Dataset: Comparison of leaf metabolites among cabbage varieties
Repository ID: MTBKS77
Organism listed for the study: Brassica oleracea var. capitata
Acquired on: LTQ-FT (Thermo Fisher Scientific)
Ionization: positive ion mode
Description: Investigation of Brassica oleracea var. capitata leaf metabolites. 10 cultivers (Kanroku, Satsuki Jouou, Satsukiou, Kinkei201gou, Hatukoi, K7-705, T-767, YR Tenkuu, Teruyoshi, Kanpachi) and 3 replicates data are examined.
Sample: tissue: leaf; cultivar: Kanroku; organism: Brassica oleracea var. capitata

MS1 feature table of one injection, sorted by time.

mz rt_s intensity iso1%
294.264 1249 1.2e4 -
267.236 1249 7.4e3 -
469.353 1252 4.8e4 -
381.035 1252 2.3e4 -
469.339 1252 7.4e3 -
810.453 1252 7.2e3 -
726.359 1254 1.6e4 -
224.185 1254 1.3e4 -
199.029 1254 1.1e4 -
308.111 1256 1.7e4 -
143.118 1256 7.7e3 -
469.365 1258 6.1e3 -
308.113 1261 3.9e4 -
437.145 1261 2.0e4 -
1104.704 1261 1.2e4 -
1101.735 1261 8.9e3 -
540.593 1261 5.1e3 -
839.243 1263 4.1e4 -
839.215 1263 3.5e4 -
810.954 1263 7.2e3 -
1123.598 1263 7.1e3 -
235.173 1263 5.4e3 -
380.039 1265 1.3e4 -
142.097 1265 8.6e3 -
811.877 1265 7.7e3 -
1110.365 1267 4.6e4 54
495.114 1267 1.4e4 -
198.185 1267 1.4e4 -
640.286 1267 7.5e3 -
202.089 1269 4.5e4 -
379.043 1269 9.9e3 -
609.234 1269 6.6e3 -
540.927 1269 4.7e3 -
1495.768 1271 1.4e4 -
818.871 1271 5.4e3 -
381.035 1276 2.4e4 -
1101.735 1276 8.0e3 -
624.268 1278 2.0e4 -
818.370 1278 6.1e3 -
382.029 1280 1.9e4 -
1101.760 1280 4.7e3 -
224.185 1282 1.6e4 -
224.184 1282 6.1e3 -
207.159 1282 5.1e3 -
545.942 1284 8.6e3 -
812.419 1287 1.1e4 -
810.344 1287 4.6e3 -
470.369 1289 1.1e4 -
142.097 1289 9.5e3 -
223.532 1289 8.1e3 -
376.042 1291 3.7e4 -
212.118 1291 1.9e4 -
199.029 1291 1.1e4 -
1124.597 1291 6.5e3 -
249.206 1293 1.8e4 -
1121.730 1293 1.1e4 -
1102.619 1293 8.3e3 -
609.234 1293 7.4e3 -
212.116 1293 4.9e3 -
540.604 1295 9.6e3 -
469.339 1295 6.8e3 -
376.020 1295 5.1e3 -
360.150 1295 4.9e3 -
446.291 1297 2.0e4 -
834.407 1297 9.0e3 -
1102.736 1297 7.2e3 -
818.395 1297 6.1e3 -
348.159 1300 1.9e4 -
382.029 1300 1.8e4 -
610.305 1300 9.2e3 -
811.440 1300 8.7e3 -
1104.704 1302 9.5e3 -
640.285 1302 6.7e3 -
381.035 1304 2.8e4 -
1120.649 1304 6.6e3 -
758.250 1306 2.8e4 -
517.155 1306 2.7e4 -
224.185 1306 1.8e4 -
324.206 1306 1.1e4 -
378.039 1308 4.2e4 -
810.453 1308 1.0e4 -
195.087 1308 9.4e3 -
1132.735 1308 8.4e3 -
143.118 1308 6.8e3 -
249.206 1310 1.9e4 -
308.000 1313 1.5e4 -
541.281 1315 2.1e4 -
198.185 1317 1.0e4 -
540.946 1319 4.7e4 -
249.206 1319 1.5e4 -
1102.624 1319 8.1e3 -
1146.752 1321 2.5e4 -
819.415 1323 8.5e3 -
611.263 1323 7.0e3 -
235.174 1323 5.7e3 -
377.046 1327 6.0e3 -
382.029 1329 2.1e4 -
1147.756 1329 2.0e4 -
249.206 1329 1.9e4 -
1118.790 1329 7.4e3 -
381.040 1329 4.8e3 -
195.087 1331 8.4e3 -
164.020 1333 1.8e4 -
469.347 1333 9.0e3 -
223.533 1333 8.9e3 -
811.877 1333 6.8e3 -
551.853 1335 1.8e4 -
308.000 1335 1.6e4 -
391.284 1335 8.4e3 -
164.020 1337 1.3e4 -
834.407 1337 8.0e3 -
223.527 1337 6.1e3 -
224.185 1340 1.6e4 -
143.117 1340 6.5e3 -
1119.769 1340 6.3e3 -
376.042 1342 3.9e4 -
381.035 1342 2.6e4 -
1101.735 1342 9.2e3 -
324.207 1342 8.8e3 -
812.417 1344 1.1e4 -
142.097 1344 1.1e4 -
697.233 1346 2.2e4 -
294.264 1346 1.4e4 -
223.534 1346 1.0e4 -
198.185 1348 1.3e4 -
1118.764 1348 7.5e3 -
810.954 1348 7.5e3 -
551.351 1355 2.5e4 -
726.359 1359 2.0e4 37
1140.655 1359 1.3e4 -
811.401 1361 2.2e4 -
310.068 1361 1.5e4 -
239.212 1361 8.7e3 -
470.356 1363 2.7e4 -
1495.761 1363 1.6e4 -
1121.730 1368 1.1e4 -
540.603 1368 6.2e3 -
309.997 1370 1.5e4 -
914.318 1372 1.5e4 -
308.000 1372 1.3e4 -
914.349 1372 1.1e4 -
1123.596 1372 1.0e4 -
834.908 1372 1.0e4 -
224.185 1374 2.2e4 -
683.124 1374 1.7e4 -
306.091 1375 4.7e4 21
611.187 1375 4.2e4 45
963.461 1375 1.6e4 -
198.185 1375 1.4e4 -
378.040 1377 3.9e4 -
306.100 1377 2.9e4 -
381.035 1377 2.7e4 -
249.206 1377 1.6e4 -
411.136 1377 1.5e4 -
323.129 1377 1.4e4 -
540.593 1377 9.3e3 -
811.877 1377 9.3e3 -
469.347 1377 7.3e3 -
266.236 1377 6.2e3 -
1002.386 1380 1.1e4 -
223.529 1380 7.8e3 -
225.148 1383 2.9e4 -
320.112 1383 2.2e4 -
380.022 1383 2.1e4 -
355.150 1383 1.7e4 -
223.536 1385 9.5e3 -
1123.719 1385 6.6e3 -
811.919 1387 3.4e4 -
551.351 1387 2.6e4 -
380.037 1387 1.4e4 -
199.029 1389 9.9e3 -
379.043 1389 8.5e3 -
609.235 1389 7.1e3 -
142.097 1392 1.2e4 -
391.284 1392 1.1e4 -
1101.736 1392 9.0e3 -
223.532 1394 1.0e4 -
493.117 1396 1.4e4 -
336.107 1398 2.5e4 -
425.596 1398 1.8e4 -
1363.512 1398 1.7e4 76
408.071 1400 2.5e4 -
249.206 1400 1.7e4 -
142.097 1400 9.8e3 -
391.035 1402 1.2e4 -
195.087 1402 7.4e3 -
376.042 1404 3.9e4 19
382.029 1404 2.0e4 -
224.185 1404 1.9e4 -
944.383 1404 1.8e4 -
336.100 1404 1.2e4 -
526.142 1406 2.2e4 -
324.207 1406 7.8e3 -
1123.722 1406 6.6e3 -
540.622 1406 4.9e3 -
811.440 1409 7.5e3 -
199.029 1411 1.1e4 -
223.533 1413 1.1e4 -
811.376 1415 2.1e4 -
380.038 1415 1.5e4 -
